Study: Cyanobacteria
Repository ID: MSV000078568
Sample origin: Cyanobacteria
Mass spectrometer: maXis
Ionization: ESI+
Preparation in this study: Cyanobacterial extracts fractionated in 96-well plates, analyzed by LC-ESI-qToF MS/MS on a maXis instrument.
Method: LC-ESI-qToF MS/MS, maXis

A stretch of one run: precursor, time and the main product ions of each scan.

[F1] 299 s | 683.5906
|| mz || Relative intensity ||
|| 537.3373 || 100 ||
|| 621.4011 || 94 ||
|| 475.3347 || 84 ||
|| 451.2221 || 68 ||
|| 375.2124 || 53 ||
|| 627.3981 || 38 ||
|| 476.3420 || 38 ||
|| 677.9485 || 31 ||
|| 665.3798 || 31 ||
|| 432.0293 || 30 ||
|| 640.4156 || 29 ||
|| 491.8235 || 29 ||
|| 371.2051 || 28 ||
|| 622.4050 || 28 ||
|| 321.1968 || 28 ||
|| 159.1134 || 27 ||
|| 318.2473 || 27 ||
|| 538.3372 || 27 ||
|| 317.2187 || 26 ||
|| 277.0659 || 26 ||
|| 305.1809 || 26 ||
|| 451.7078 || 26 ||
|| 493.3603 || 26 ||
|| 134.8949 || 25 ||
|| 294.9357 || 25 ||
|| 330.2066 || 25 ||
|| 525.2987 || 25 ||
|| 289.1888 || 24 ||
|| 163.1064 || 23 ||
|| 466.2139 || 23 ||
|| 469.2866 || 23 ||
|| 305.2105 || 23 ||
|| 524.7880 || 23 ||
|| 641.4105 || 23 ||
|| 642.4137 || 23 ||
|| 646.3485 || 23 ||

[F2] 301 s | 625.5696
|| mz || Relative intensity ||
|| 291.1588 || 100 ||
|| 443.3142 || 60 ||
|| 461.3267 || 60 ||
|| 479.3393 || 50 ||
|| 425.3040 || 42 ||
|| 292.1663 || 39 ||
|| 444.3164 || 33 ||
|| 151.0741 || 29 ||
|| 607.3854 || 28 ||
|| 309.1724 || 24 ||
|| 165.1205 || 24 ||
|| 149.0606 || 22 ||
|| 347.2235 || 22 ||
|| 167.0694 || 20 ||
|| 233.1150 || 18 ||
|| 216.1416 || 17 ||
|| 480.3424 || 17 ||
|| 191.1044 || 17 ||
|| 263.1623 || 17 ||
|| 273.1481 || 17 ||
|| 279.2248 || 17 ||
|| 426.3136 || 16 ||
|| 259.2101 || 15 ||
|| 348.2127 || 15 ||
|| 165.0894 || 15 ||
|| 135.1148 || 14 ||
|| 99.9997 || 14 ||
|| 329.2116 || 14 ||
|| 341.2334 || 14 ||
|| 229.1254 || 14 ||
|| 303.2364 || 14 ||
|| 166.0919 || 13 ||
|| 135.0847 || 13 ||
|| 277.2155 || 13 ||
|| 319.2676 || 13 ||
|| 114.9932 || 12 ||

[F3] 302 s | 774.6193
|| mz || Relative intensity ||
|| 652.3586 || 100 ||
|| 337.1756 || 82 ||
|| 369.1998 || 78 ||
|| 345.2504 || 74 ||
|| 346.1731 || 73 ||
|| 235.1261 || 70 ||
|| 731.3732 || 70 ||
|| 189.0905 || 69 ||
|| 226.9512 || 69 ||
|| 123.1143 || 67 ||
|| 292.1579 || 67 ||
|| 375.2038 || 64 ||
|| 648.3336 || 60 ||
|| 269.1092 || 59 ||
|| 416.1888 || 59 ||
|| 198.1353 || 58 ||
|| 581.1017 || 58 ||
|| 771.4334 || 58 ||
|| 681.7686 || 56 ||
|| 756.3756 || 56 ||
|| 376.2143 || 55 ||
|| 668.1419 || 55 ||
|| 705.3809 || 55 ||
|| 284.0858 || 53 ||
|| 564.2652 || 53 ||
|| 640.3491 || 53 ||
|| 718.3933 || 53 ||
|| 483.2541 || 52 ||
|| 407.2780 || 51 ||
|| 314.2776 || 49 ||
|| 332.1809 || 49 ||
|| 361.2296 || 49 ||
|| 421.2336 || 49 ||
|| 440.1622 || 49 ||
|| 442.2562 || 49 ||
|| 649.2621 || 49 ||

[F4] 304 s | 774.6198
|| mz || Relative intensity ||
|| 565.3047 || 100 ||
|| 771.4686 || 98 ||
|| 564.2786 || 86 ||
|| 699.3771 || 77 ||
|| 296.8051 || 76 ||
|| 424.1954 || 67 ||
|| 441.2391 || 67 ||
|| 345.2060 || 61 ||
|| 362.1604 || 61 ||
|| 525.7149 || 61 ||
|| 709.9542 || 61 ||
|| 260.1239 || 57 ||
|| 647.2608 || 57 ||
|| 648.3486 || 56 ||
|| 685.1967 || 56 ||
|| 655.0243 || 55 ||
|| 568.2655 || 54 ||
|| 321.1939 || 52 ||
|| 367.1761 || 52 ||
|| 387.2002 || 52 ||
|| 235.1291 || 51 ||
|| 381.2405 || 50 ||
|| 625.3472 || 50 ||
|| 625.0338 || 49 ||
|| 651.3526 || 49 ||
|| 772.1243 || 49 ||
|| 350.2336 || 48 ||
|| 465.2144 || 48 ||
|| 652.3621 || 48 ||
|| 213.0518 || 46 ||
|| 425.1836 || 46 ||
|| 518.3046 || 46 ||
|| 649.3533 || 46 ||
|| 357.1604 || 45 ||
|| 558.3010 || 45 ||
|| 648.3091 || 45 ||

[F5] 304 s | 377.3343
|| mz || Relative intensity ||
|| 375.2129 || 100 ||
|| 331.1842 || 75 ||
|| 235.1359 || 42 ||
|| 332.1959 || 28 ||
|| 288.1686 || 27 ||
|| 275.1587 || 26 ||
|| 310.1829 || 23 ||
|| 147.1201 || 22 ||
|| 319.1768 || 21 ||
|| 275.1851 || 20 ||
|| 326.7057 || 19 ||
|| 359.6919 || 19 ||
|| 290.1377 || 19 ||
|| 328.6796 || 19 ||
|| 194.0782 || 18 ||
|| 237.0522 || 18 ||
|| 316.0934 || 18 ||
|| 138.0963 || 18 ||
|| 169.0092 || 17 ||
|| 215.0459 || 17 ||
|| 316.8899 || 17 ||
|| 286.1520 || 16 ||
|| 319.6749 || 16 ||
|| 337.0765 || 16 ||
|| 159.0886 || 16 ||
|| 204.8888 || 16 ||
|| 221.1226 || 16 ||
|| 324.9851 || 16 ||
|| 344.2622 || 16 ||
|| 242.0816 || 15 ||
|| 253.0450 || 15 ||
|| 291.1316 || 15 ||
|| 297.1617 || 15 ||
|| 339.1841 || 15 ||
|| 198.8895 || 15 ||
|| 302.1770 || 15 ||

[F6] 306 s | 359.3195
|| mz || Relative intensity ||
|| 357.1443 || 100 ||
|| 357.2081 || 69 ||
|| 275.1190 || 51 ||
|| 294.0928 || 38 ||
|| 357.2600 || 38 ||
|| 161.1027 || 35 ||
|| 301.2161 || 35 ||
|| 139.1552 || 33 ||
|| 325.2147 || 32 ||
|| 217.1344 || 30 ||
|| 183.0648 || 29 ||
|| 340.1925 || 29 ||
|| 326.1447 || 28 ||
|| 280.0054 || 28 ||
|| 297.1835 || 28 ||
|| 153.0556 || 27 ||
|| 319.1857 || 27 ||
|| 154.0864 || 26 ||
|| 238.2884 || 26 ||
|| 312.1646 || 26 ||
|| 188.0248 || 25 ||
|| 223.1868 || 25 ||
|| 251.1528 || 25 ||
|| 259.1171 || 25 ||
|| 324.2501 || 25 ||
|| 331.0466 || 25 ||
|| 344.0902 || 25 ||
|| 107.9643 || 24 ||
|| 137.0903 || 24 ||
|| 257.1542 || 24 ||
|| 288.9289 || 24 ||
|| 311.1687 || 24 ||
|| 233.0862 || 23 ||
|| 278.2534 || 23 ||
|| 159.0760 || 23 ||
|| 326.2584 || 23 ||

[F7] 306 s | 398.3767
|| mz || Relative intensity ||
|| 131.0883 || 100 ||
|| 301.0331 || 95 ||
|| 301.0814 || 95 ||
|| 174.1331 || 92 ||
|| 395.6839 || 92 ||
|| 159.0936 || 86 ||
|| 396.1899 || 86 ||
|| 275.2246 || 83 ||
|| 367.6757 || 83 ||
|| 141.0701 || 81 ||
|| 329.1739 || 81 ||
|| 251.8372 || 80 ||
|| 157.0292 || 78 ||
|| 159.1162 || 78 ||
|| 221.1196 || 78 ||
|| 200.1345 || 76 ||
|| 361.2348 || 76 ||
|| 313.0406 || 75 ||
|| 156.0339 || 73 ||
|| 294.1133 || 73 ||
|| 327.0797 || 73 ||
|| 312.1821 || 70 ||
|| 335.6641 || 70 ||
|| 249.1226 || 68 ||
|| 303.1566 || 68 ||
|| 362.2323 || 68 ||
|| 224.9142 || 66 ||
|| 272.3405 || 66 ||
|| 251.1808 || 63 ||
|| 251.9414 || 63 ||
|| 271.1530 || 63 ||
|| 338.1733 || 63 ||
|| 365.1808 || 61 ||

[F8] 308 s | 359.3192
|| mz || Relative intensity ||
|| 118.0863 || 100 ||
|| 311.1631 || 97 ||
|| 171.0770 || 81 ||
|| 325.2481 || 81 ||
|| 295.1675 || 79 ||
|| 357.3367 || 79 ||
|| 173.1340 || 78 ||
|| 227.1877 || 76 ||
|| 357.1487 || 73 ||
|| 152.9817 || 71 ||
|| 249.1507 || 71 ||
|| 269.1545 || 71 ||
|| 209.1112 || 70 ||
|| 253.1238 || 70 ||
|| 141.0629 || 68 ||
|| 187.9237 || 68 ||
|| 195.0688 || 68 ||
|| 300.9948 || 68 ||
|| 149.0959 || 64 ||
|| 157.1044 || 64 ||
|| 303.2324 || 64 ||
|| 191.0902 || 62 ||
|| 229.0872 || 62 ||
|| 275.1635 || 62 ||
|| 283.0667 || 62 ||
|| 341.2206 || 62 ||
|| 279.2465 || 60 ||
|| 167.0667 || 57 ||
|| 342.2064 || 57 ||
|| 357.2507 || 57 ||
|| 251.1775 || 56 ||
|| 290.1848 || 56 ||
|| 357.1995 || 56 ||

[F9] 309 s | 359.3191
|| mz || Relative intensity ||
|| 357.2027 || 100 ||
|| 209.1283 || 47 ||
|| 275.1634 || 45 ||
|| 303.2315 || 43 ||
|| 277.1553 || 42 ||
|| 276.1723 || 34 ||
|| 279.1713 || 34 ||
|| 56.0416 || 32 ||
|| 131.0880 || 30 ||
|| 135.0035 || 30 ||
|| 136.1156 || 29 ||
|| 331.1546 || 29 ||
|| 212.0795 || 28 ||
|| 161.1320 || 28 ||
|| 171.0768 || 28 ||
|| 297.1920 || 28 ||
|| 318.1443 || 28 ||
|| 320.8973 || 28 ||
|| 105.0686 || 27 ||
|| 273.1911 || 27 ||
|| 357.2668 || 27 ||
|| 187.1121 || 26 ||
|| 196.9798 || 25 ||
|| 357.6729 || 25 ||
|| 316.8962 || 24 ||
|| 226.1599 || 24 ||
|| 289.9337 || 24 ||
|| 296.7736 || 22 ||
|| 357.1426 || 22 ||
|| 165.1329 || 22 ||
|| 325.2499 || 22 ||
|| 357.7051 || 22 ||
|| 138.1498 || 21 ||
|| 158.9277 || 21 ||
|| 226.9537 || 21 ||
|| 229.0659 || 21 ||

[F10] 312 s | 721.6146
|| mz || Relative intensity ||
|| 659.4077 || 100 ||
|| 513.3569 || 62 ||
|| 575.3528 || 48 ||
|| 465.2460 || 43 ||
|| 576.3574 || 40 ||
|| 660.4095 || 38 ||
|| 398.2686 || 35 ||
|| 390.2322 || 33 ||
|| 703.3996 || 27 ||
|| 483.2739 || 26 ||
|| 709.4195 || 24 ||
|| 112.0525 || 23 ||
|| 664.4222 || 23 ||
|| 678.4294 || 23 ||
|| 368.8629 || 22 ||
|| 673.4128 || 22 ||
|| 514.3712 || 21 ||
|| 361.2331 || 21 ||
|| 369.6850 || 20 ||
|| 535.1730 || 20 ||
|| 378.2258 || 20 ||
|| 383.2230 || 20 ||
|| 505.3124 || 20 ||
|| 563.2620 || 20 ||
|| 258.2144 || 19 ||
|| 539.2685 || 19 ||
|| 660.8112 || 19 ||
|| 465.3038 || 19 ||
|| 518.7570 || 19 ||
|| 521.3116 || 19 ||
|| 466.2099 || 19 ||
|| 620.2911 || 19 ||
|| 661.4047 || 19 ||
|| 275.2276 || 18 ||
|| 379.2534 || 18 ||
|| 406.1497 || 18 ||

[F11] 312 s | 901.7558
|| mz || Relative intensity ||
|| 357.2050 || 100 ||
|| 167.1078 || 92 ||
|| 433.1884 || 86 ||
|| 254.0712 || 81 ||
|| 418.1592 || 80 ||
|| 494.1610 || 80 ||
|| 871.5269 || 80 ||
|| 407.2894 || 76 ||
|| 486.3057 || 76 ||
|| 382.8969 || 75 ||
|| 732.4387 || 73 ||
|| 827.8032 || 73 ||
|| 397.2008 || 71 ||
|| 546.8546 || 71 ||
|| 625.2816 || 69 ||
|| 270.9791 || 68 ||
|| 200.1877 || 64 ||
|| 858.5406 || 64 ||
|| 899.4919 || 64 ||
|| 392.8900 || 63 ||
|| 299.9152 || 61 ||
|| 325.1641 || 61 ||
|| 454.2958 || 59 ||
|| 593.1544 || 59 ||
|| 900.0291 || 59 ||
|| 895.1737 || 41 ||

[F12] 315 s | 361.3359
|| mz || Relative intensity ||
|| 359.2193 || 100 ||
|| 275.1976 || 24 ||
|| 269.8633 || 13 ||
|| 342.1805 || 13 ||
|| 135.0807 || 12 ||
|| 105.0666 || 10 ||
|| 173.1313 || 10 ||
|| 217.0549 || 10 ||
|| 286.3098 || 10 ||
|| 171.1186 || 10 ||
|| 175.1085 || 10 ||
|| 243.0419 || 10 ||
|| 114.0625 || 10 ||
|| 191.1754 || 9 ||
|| 259.1713 || 9 ||
|| 272.1759 || 9 ||
|| 191.0818 || 9 ||
|| 187.0735 || 9 ||
|| 233.8521 || 9 ||
|| 251.1395 || 9 ||
|| 300.1426 || 9 ||
|| 257.3071 || 9 ||
|| 304.2451 || 9 ||
|| 155.1030 || 9 ||
|| 161.0913 || 9 ||
|| 303.2313 || 9 ||
|| 144.0730 || 8 ||
|| 172.0856 || 8 ||
|| 237.1714 || 8 ||
|| 257.1809 || 8 ||
|| 278.2033 || 8 ||
|| 291.9228 || 8 ||
|| 108.8779 || 8 ||
|| 137.0584 || 8 ||
|| 199.1137 || 8 ||
|| 288.1984 || 8 ||

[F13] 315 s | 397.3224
|| mz || Relative intensity ||
|| 361.2345 || 100 ||
|| 362.2368 || 26 ||
|| 363.2482 || 10 ||
|| 360.1859 || 6 ||
|| 195.0799 || 6 ||
|| 328.2751 || 6 ||
|| 299.2057 || 6 ||
|| 282.1166 || 5 ||
|| 338.1912 || 5 ||
|| 229.0721 || 5 ||
|| 193.0532 || 5 ||
|| 351.1796 || 5 ||
|| 178.9180 || 4 ||
|| 256.0797 || 4 ||
|| 163.1116 || 4 ||
|| 219.0972 || 4 ||
|| 350.6838 || 4 ||
|| 176.0049 || 4 ||
|| 179.0644 || 4 ||
|| 253.1776 || 4 ||
|| 264.0115 || 4 ||
|| 306.1953 || 4 ||
|| 335.1426 || 4 ||
|| 348.1768 || 4 ||
|| 357.1448 || 4 ||
|| 143.0835 || 4 ||
|| 165.0921 || 4 ||
|| 223.1716 || 4 ||
|| 282.2102 || 4 ||
|| 361.2932 || 4 ||
|| 362.2810 || 4 ||
|| 275.1616 || 4 ||
|| 303.2394 || 4 ||
|| 319.2189 || 3 ||

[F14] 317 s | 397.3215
|| mz || Relative intensity ||
|| 361.2349 || 100 ||
|| 362.2377 || 35 ||
|| 193.0514 || 15 ||
|| 319.2241 || 12 ||
|| 341.1042 || 10 ||
|| 363.2459 || 9 ||
|| 267.1339 || 8 ||
|| 135.0867 || 7 ||
|| 351.1904 || 7 ||
|| 263.1584 || 7 ||
|| 267.8825 || 7 ||
|| 293.1545 || 7 ||
|| 332.9493 || 7 ||
|| 315.2335 || 7 ||
|| 194.0559 || 6 ||
|| 284.1856 || 6 ||
|| 142.0784 || 6 ||
|| 163.0381 || 6 ||
|| 251.0731 || 6 ||
|| 317.2292 || 6 ||
|| 162.9996 || 5 ||
|| 275.2009 || 5 ||
|| 337.1524 || 5 ||
|| 134.9965 || 5 ||
|| 201.1572 || 5 ||
|| 329.0937 || 5 ||
|| 337.9420 || 5 ||
|| 354.1986 || 5 ||
|| 200.1312 || 5 ||
|| 204.1939 || 5 ||
|| 349.1945 || 5 ||
|| 269.0954 || 5 ||
|| 289.1684 || 5 ||
|| 342.1061 || 5 ||
|| 148.0843 || 5 ||
|| 158.9728 || 5 ||

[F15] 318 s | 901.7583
|| mz || Relative intensity ||
|| 874.5314 || 100 ||
|| 802.7972 || 87 ||
|| 122.0651 || 82 ||
|| 653.8358 || 81 ||
|| 259.0650 || 78 ||
|| 361.2357 || 76 ||
|| 821.7097 || 76 ||
|| 376.2444 || 75 ||
|| 574.3368 || 75 ||
|| 868.0684 || 74 ||
|| 578.4644 || 68 ||
|| 256.0600 || 66 ||
|| 359.2944 || 66 ||
|| 583.2696 || 66 ||
|| 733.4302 || 66 ||
|| 859.0342 || 66 ||
|| 362.9206 || 65 ||
|| 374.9094 || 65 ||
|| 398.2476 || 65 ||
|| 462.1619 || 65 ||
|| 462.8808 || 63 ||
|| 560.8642 || 63 ||
|| 392.1913 || 62 ||
|| 808.8298 || 62 ||
|| 474.9800 || 60 ||
|| 662.0327 || 60 ||
|| 240.9427 || 59 ||
|| 545.1005 || 59 ||
|| 599.9229 || 59 ||
|| 754.8302 || 59 ||
|| 311.0535 || 57 ||
|| 626.2906 || 57 ||
|| 826.6281 || 57 ||
|| 844.0767 || 57 ||
|| 586.2770 || 56 ||
|| 522.8335 || 54 ||

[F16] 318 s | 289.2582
|| mz || Relative intensity ||
|| 165.0892 || 100 ||
|| 201.0807 || 92 ||
|| 273.2251 || 92 ||
|| 165.1301 || 90 ||
|| 183.1638 || 87 ||
|| 119.0241 || 84 ||
|| 110.0936 || 82 ||
|| 260.1326 || 79 ||
|| 229.0505 || 77 ||
|| 255.1756 || 77 ||
|| 161.1300 || 75 ||
|| 224.0936 || 75 ||
|| 203.1770 || 72 ||
|| 221.9126 || 72 ||
|| 205.0818 || 69 ||
|| 144.1014 || 66 ||
|| 246.9157 || 64 ||
|| 256.1269 || 64 ||
|| 220.9295 || 62 ||
|| 261.1767 || 62 ||
|| 287.2224 || 62 ||
|| 240.9952 || 61 ||
|| 156.1005 || 57 ||

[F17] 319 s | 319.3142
|| mz || Relative intensity ||
|| 301.2143 || 100 ||
|| 317.2104 || 54 ||
|| 145.1039 || 49 ||
|| 269.1407 || 40 ||
|| 302.2145 || 37 ||
|| 303.2263 || 35 ||
|| 161.0931 || 33 ||
|| 279.2032 || 31 ||
|| 234.1224 || 27 ||
|| 263.2000 || 25 ||
|| 172.1244 || 25 ||
|| 166.0750 || 24 ||
|| 257.0799 || 23 ||
|| 273.1803 || 23 ||
|| 177.1255 || 23 ||
|| 183.0426 || 22 ||
|| 205.1957 || 22 ||
|| 173.1250 || 21 ||
|| 197.1303 || 21 ||
|| 200.1507 || 21 ||
|| 121.1019 || 20 ||
|| 143.1426 || 20 ||
|| 229.1890 || 20 ||
|| 180.9809 || 20 ||
|| 227.1901 || 20 ||
|| 242.2921 || 20 ||
|| 261.2249 || 20 ||
|| 135.1120 || 19 ||
|| 191.0704 || 19 ||
|| 198.1401 || 19 ||
|| 287.1514 || 19 ||
|| 310.9026 || 19 ||
|| 317.6649 || 19 ||
|| 109.0646 || 18 ||
|| 242.9793 || 18 ||
|| 217.1629 || 18 ||

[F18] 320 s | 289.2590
|| mz || Relative intensity ||
|| 253.2150 || 100 ||
|| 225.2179 || 98 ||
|| 160.1300 || 94 ||
|| 91.0555 || 71 ||
|| 254.2927 || 60 ||
|| 123.1205 || 55 ||
|| 287.1009 || 55 ||
|| 213.1643 || 54 ||
|| 278.0533 || 54 ||
|| 140.1043 || 53 ||
|| 109.1041 || 52 ||
|| 135.1166 || 51 ||
|| 201.0779 || 49 ||
|| 224.1710 || 49 ||
|| 229.1679 || 49 ||
|| 217.1922 || 48 ||
|| 221.1543 || 48 ||
|| 273.2259 || 48 ||
|| 279.2308 || 48 ||
|| 100.0411 || 47 ||
|| 258.0986 || 47 ||
|| 158.0732 || 45 ||
|| 208.2139 || 45 ||
|| 115.0099 || 44 ||
|| 163.0375 || 44 ||
|| 173.1257 || 42 ||
|| 175.9249 || 42 ||
|| 274.2243 || 42 ||
|| 282.1427 || 42 ||
|| 287.3100 || 41 ||

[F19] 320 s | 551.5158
|| mz || Relative intensity ||
|| 279.1915 || 100 ||
|| 295.1584 || 63 ||
|| 263.1323 || 44 ||
|| 313.1678 || 35 ||
|| 293.2066 || 28 ||
|| 281.1414 || 23 ||
|| 296.1646 || 20 ||
|| 314.1768 || 17 ||
|| 280.1972 || 16 ||
|| 282.1437 || 14 ||
|| 281.1984 || 10 ||
|| 299.1542 || 9 ||
|| 251.1320 || 8 ||
|| 331.1802 || 8 ||
|| 264.1358 || 7 ||
|| 267.1448 || 6 ||
|| 253.1485 || 6 ||
|| 128.0933 || 6 ||
|| 263.1782 || 6 ||
|| 297.1596 || 6 ||
|| 140.9869 || 5 ||
|| 427.7338 || 5 ||
|| 445.2934 || 5 ||
|| 537.3737 || 5 ||
|| 295.0753 || 5 ||
|| 235.1160 || 5 ||
|| 249.1249 || 5 ||
|| 285.9288 || 5 ||
|| 296.1359 || 5 ||
|| 189.0979 || 5 ||
|| 297.1991 || 5 ||
|| 372.1712 || 5 ||
|| 407.2522 || 5 ||
|| 171.1208 || 5 ||
|| 332.1888 || 5 ||
|| 265.1343 || 4 ||

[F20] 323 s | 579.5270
|| mz || Relative intensity ||
|| 301.1712 || 100 ||
|| 323.2172 || 60 ||
|| 302.1767 || 30 ||
|| 562.3300 || 20 ||
|| 279.1879 || 17 ||
|| 249.0324 || 14 ||
|| 275.1165 || 12 ||
|| 399.1670 || 12 ||
|| 243.9621 || 12 ||
|| 324.2134 || 12 ||
|| 514.3299 || 12 ||
|| 452.7285 || 11 ||
|| 319.1650 || 11 ||
|| 151.0779 || 11 ||
|| 247.1738 || 11 ||
|| 133.0835 || 10 ||
|| 173.1300 || 10 ||
|| 289.1131 || 10 ||
|| 221.0229 || 10 ||
|| 546.3094 || 10 ||
|| 201.0570 || 10 ||
|| 209.9995 || 10 ||
|| 215.0643 || 9 ||
|| 280.2032 || 9 ||
|| 321.1271 || 9 ||
|| 329.1672 || 9 ||
|| 185.0554 || 9 ||
|| 354.1584 || 9 ||
|| 547.3621 || 9 ||
|| 563.3417 || 9 ||
|| 147.1187 || 9 ||
|| 263.1271 || 9 ||
|| 295.1591 || 9 ||
|| 534.3312 || 9 ||
|| 571.2809 || 9 ||
|| 313.1633 || 8 ||

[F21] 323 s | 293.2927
|| mz || Relative intensity ||
|| 160.1317 || 100 ||
|| 140.1053 || 24 ||
|| 142.1320 || 19 ||
|| 160.0951 || 14 ||
|| 291.2409 || 14 ||
|| 195.0672 || 12 ||
|| 275.2041 || 12 ||
|| 162.1377 || 12 ||
|| 149.0242 || 12 ||
|| 281.1360 || 12 ||
|| 133.0973 || 11 ||
|| 180.7899 || 11 ||
|| 137.1286 || 11 ||
|| 89.1079 || 11 ||
|| 187.8812 || 11 ||
|| 213.1834 || 10 ||
|| 274.2260 || 10 ||
|| 161.1369 || 10 ||
|| 235.2032 || 10 ||
|| 273.2090 || 10 ||
|| 291.1492 || 9 ||
|| 277.2129 || 9 ||

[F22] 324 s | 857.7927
|| mz || Relative intensity ||
|| 301.1743 || 100 ||
|| 302.1766 || 19 ||
|| 579.3615 || 8 ||
|| 526.3210 || 6 ||
|| 601.2573 || 5 ||
|| 343.1062 || 4 ||
|| 580.3633 || 4 ||
|| 581.3604 || 3 ||
|| 144.0600 || 3 ||
|| 599.3060 || 3 ||
|| 183.0013 || 3 ||
|| 501.2911 || 3 ||
|| 503.1685 || 3 ||
|| 339.1298 || 3 ||
|| 133.0974 || 2 ||
|| 354.2475 || 2 ||
|| 631.2170 || 2 ||
|| 551.3594 || 2 ||
|| 304.1839 || 2 ||
|| 476.2751 || 2 ||
|| 311.1292 || 2 ||
|| 320.2504 || 2 ||
|| 303.1786 || 2 ||
|| 552.3689 || 2 ||
|| 583.2619 || 2 ||
|| 362.1686 || 2 ||
|| 171.0965 || 2 ||
|| 319.1972 || 2 ||
|| 465.2875 || 2 ||
|| 484.1150 || 2 ||
|| 577.3369 || 2 ||
|| 589.3326 || 2 ||
|| 855.5176 || 2 ||

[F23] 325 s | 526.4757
|| mz || Relative intensity ||
|| 253.2159 || 100 ||
|| 399.7519 || 85 ||
|| 225.1833 || 83 ||
|| 486.2228 || 81 ||
|| 189.1665 || 59 ||
|| 395.2737 || 57 ||
|| 271.2195 || 50 ||
|| 281.1596 || 50 ||
|| 523.3178 || 46 ||
|| 189.1261 || 43 ||
|| 409.1880 || 43 ||
|| 210.0689 || 42 ||
|| 151.1451 || 41 ||
|| 119.0887 || 40 ||
|| 280.1962 || 40 ||
|| 311.1748 || 39 ||
|| 179.0605 || 39 ||
|| 236.2115 || 39 ||
|| 288.2402 || 39 ||
|| 481.3301 || 39 ||
|| 167.0423 || 38 ||
|| 384.2424 || 38 ||
|| 442.2535 || 38 ||
|| 190.0916 || 37 ||
|| 207.1705 || 37 ||
|| 217.1912 || 37 ||
|| 329.1530 || 36 ||
|| 488.2260 || 36 ||
|| 397.2891 || 35 ||
|| 143.1063 || 35 ||
|| 203.2384 || 35 ||
|| 218.1982 || 35 ||
|| 254.2137 || 35 ||
|| 271.1704 || 35 ||
|| 524.2399 || 35 ||
|| 97.0658 || 34 ||

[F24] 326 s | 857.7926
|| mz || Relative intensity ||
|| 301.1741 || 100 ||
|| 302.1768 || 22 ||
|| 579.3611 || 11 ||
|| 574.3428 || 7 ||
|| 635.3385 || 6 ||
|| 202.1309 || 5 ||
|| 441.2320 || 5 ||
|| 321.2698 || 5 ||
|| 361.2152 || 5 ||
|| 589.8209 || 5 ||
|| 256.0270 || 5 ||
|| 297.1559 || 5 ||
|| 331.1816 || 5 ||
|| 829.4797 || 5 ||
|| 313.1684 || 5 ||
|| 361.1055 || 5 ||
|| 359.2193 || 5 ||
|| 526.3193 || 5 ||
|| 600.3005 || 5 ||
|| 855.5207 || 5 ||
|| 301.2441 || 4 ||
|| 605.3423 || 4 ||
|| 772.3281 || 4 ||
|| 241.0899 || 4 ||
|| 327.2283 || 4 ||
|| 467.2342 || 4 ||
|| 316.0908 || 4 ||
|| 552.3702 || 4 ||
|| 731.3733 || 4 ||
|| 505.2330 || 4 ||
|| 511.3430 || 4 ||
|| 541.2258 || 4 ||
|| 581.3799 || 4 ||
|| 303.1769 || 4 ||
|| 799.4764 || 4 ||
|| 314.1657 || 4 ||

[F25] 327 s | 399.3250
|| mz || Relative intensity ||
|| 361.2343 || 100 ||
|| 362.2374 || 27 ||
|| 313.1689 || 11 ||
|| 363.2369 || 7 ||
|| 312.1641 || 6 ||
|| 397.2108 || 6 ||
|| 317.2119 || 6 ||
|| 381.0823 || 6 ||
|| 275.1270 || 5 ||
|| 292.1625 || 5 ||
|| 187.9989 || 5 ||
|| 397.3889 || 5 ||
|| 289.1197 || 5 ||
|| 324.1038 || 5 ||
|| 170.0495 || 4 ||
|| 353.1693 || 4 ||
|| 354.1969 || 4 ||
|| 148.9857 || 4 ||
|| 290.0542 || 4 ||
|| 325.1056 || 4 ||
|| 279.1982 || 4 ||
|| 183.1389 || 4 ||
|| 278.0955 || 3 ||
|| 323.6641 || 3 ||
|| 219.1224 || 3 ||
|| 323.2239 || 3 ||
|| 331.1710 || 3 ||
|| 144.0985 || 3 ||
|| 147.1190 || 3 ||
|| 191.0642 || 3 ||

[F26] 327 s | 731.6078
|| mz || Relative intensity ||
|| 359.2187 || 100 ||
|| 604.2865 || 90 ||
|| 618.3125 || 84 ||
|| 605.3083 || 75 ||
|| 302.1748 || 60 ||
|| 376.2809 || 52 ||
|| 360.2268 || 50 ||
|| 242.1262 || 47 ||
|| 223.1436 || 46 ||
|| 417.2296 || 45 ||
|| 689.1559 || 45 ||
|| 169.0519 || 44 ||
|| 130.8232 || 43 ||
|| 403.2212 || 41 ||
|| 409.2168 || 39 ||
|| 729.4326 || 39 ||
|| 347.1879 || 38 ||
|| 363.1771 || 38 ||
|| 349.2709 || 37 ||
|| 361.2288 || 37 ||
|| 395.2287 || 37 ||
|| 537.2341 || 37 ||
|| 135.1138 || 36 ||
|| 273.9104 || 36 ||
|| 279.1650 || 36 ||
|| 398.2104 || 36 ||
|| 504.2767 || 36 ||
|| 655.2047 || 36 ||
|| 703.4479 || 36 ||
|| 44.9511 || 35 ||
|| 381.3154 || 35 ||
|| 617.3076 || 35 ||
|| 653.1926 || 35 ||
|| 286.1028 || 34 ||
|| 359.0065 || 34 ||
|| 363.2454 || 34 ||

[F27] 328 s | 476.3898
|| mz || Relative intensity ||
|| 348.2463 || 100 ||
|| 407.1623 || 91 ||
|| 119.0822 || 75 ||
|| 349.6502 || 74 ||
|| 366.1940 || 73 ||
|| 474.3226 || 71 ||
|| 435.0181 || 68 ||
|| 370.1303 || 66 ||
|| 207.0976 || 65 ||
|| 325.1799 || 65 ||
|| 399.0365 || 62 ||
|| 467.9314 || 61 ||
|| 104.1034 || 60 ||
|| 189.1628 || 60 ||
|| 397.3252 || 60 ||
|| 469.8574 || 58 ||
|| 224.1790 || 57 ||
|| 430.7911 || 57 ||
|| 474.7393 || 57 ||
|| 412.1360 || 56 ||
|| 185.9554 || 55 ||
|| 297.2829 || 55 ||
|| 422.8448 || 55 ||
|| 163.0724 || 53 ||
|| 177.1592 || 53 ||
|| 472.2110 || 53 ||
|| 212.1420 || 52 ||
|| 238.9998 || 52 ||
|| 307.1865 || 52 ||
|| 424.2484 || 52 ||
|| 433.1442 || 52 ||
|| 122.0910 || 51 ||
|| 308.8662 || 51 ||
|| 324.1867 || 51 ||
|| 369.1624 || 51 ||
|| 373.2030 || 51 ||

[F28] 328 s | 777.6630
|| mz || Relative intensity ||
|| 650.3392 || 100 ||
|| 651.3454 || 56 ||
|| 775.4254 || 23 ||
|| 301.1685 || 18 ||
|| 396.2114 || 18 ||
|| 711.1844 || 15 ||
|| 651.4080 || 13 ||
|| 750.7761 || 13 ||
|| 510.2189 || 13 ||
|| 574.1104 || 13 ||
|| 298.8322 || 12 ||
|| 580.2836 || 12 ||
|| 652.3364 || 12 ||
|| 553.3020 || 12 ||
|| 761.4619 || 12 ||
|| 774.5128 || 12 ||
|| 159.0824 || 12 ||
|| 560.0328 || 12 ||
|| 612.1469 || 12 ||
|| 650.4895 || 12 ||
|| 407.1823 || 11 ||
|| 648.3216 || 11 ||
|| 97.1011 || 11 ||
|| 376.2846 || 11 ||
|| 633.3240 || 11 ||
|| 697.4336 || 11 ||
|| 438.1279 || 11 ||
|| 653.3499 || 11 ||
|| 199.9022 || 10 ||
|| 359.2288 || 10 ||
|| 478.2360 || 10 ||
|| 577.2614 || 10 ||
|| 293.1461 || 10 ||
|| 590.8218 || 10 ||
|| 604.3490 || 10 ||
|| 649.3431 || 10 ||

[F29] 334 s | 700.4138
|| mz || Relative intensity ||
|| 698.2120 || 100 ||
|| 638.2137 || 37 ||
|| 636.2172 || 34 ||
|| 618.2857 || 20 ||
|| 197.0784 || 16 ||
|| 619.2907 || 15 ||
|| 574.2964 || 14 ||
|| 637.2223 || 11 ||
|| 256.0781 || 10 ||
|| 639.2125 || 9 ||
|| 656.2265 || 9 ||
|| 380.1611 || 7 ||
|| 401.1842 || 7 ||
|| 575.1962 || 7 ||
|| 575.3070 || 7 ||
|| 556.2878 || 7 ||
|| 331.1861 || 6 ||
|| 577.2140 || 6 ||
|| 339.1888 || 6 ||
|| 387.2634 || 6 ||
|| 654.2158 || 6 ||
|| 640.2260 || 5 ||
|| 147.0802 || 5 ||
|| 426.1159 || 5 ||
|| 542.2789 || 5 ||
|| 257.0723 || 5 ||
|| 305.2050 || 5 ||
|| 413.2877 || 5 ||
|| 485.0567 || 5 ||
|| 145.0745 || 4 ||
|| 339.2581 || 4 ||
|| 147.1091 || 4 ||
|| 245.1541 || 4 ||
|| 359.2097 || 4 ||
|| 362.2758 || 4 ||
|| 381.1698 || 4 ||

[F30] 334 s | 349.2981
|| mz || Relative intensity ||
|| 347.2199 || 100 ||
|| 110.1097 || 51 ||
|| 97.0618 || 46 ||
|| 171.1226 || 45 ||
|| 229.0734 || 42 ||
|| 290.1046 || 42 ||
|| 117.0735 || 40 ||
|| 157.0858 || 39 ||
|| 271.1311 || 39 ||
|| 301.1721 || 39 ||
|| 347.1601 || 38 ||
|| 151.0375 || 37 ||
|| 147.9962 || 31 ||
|| 308.2159 || 31 ||
|| 145.0936 || 30 ||
|| 163.0647 || 30 ||
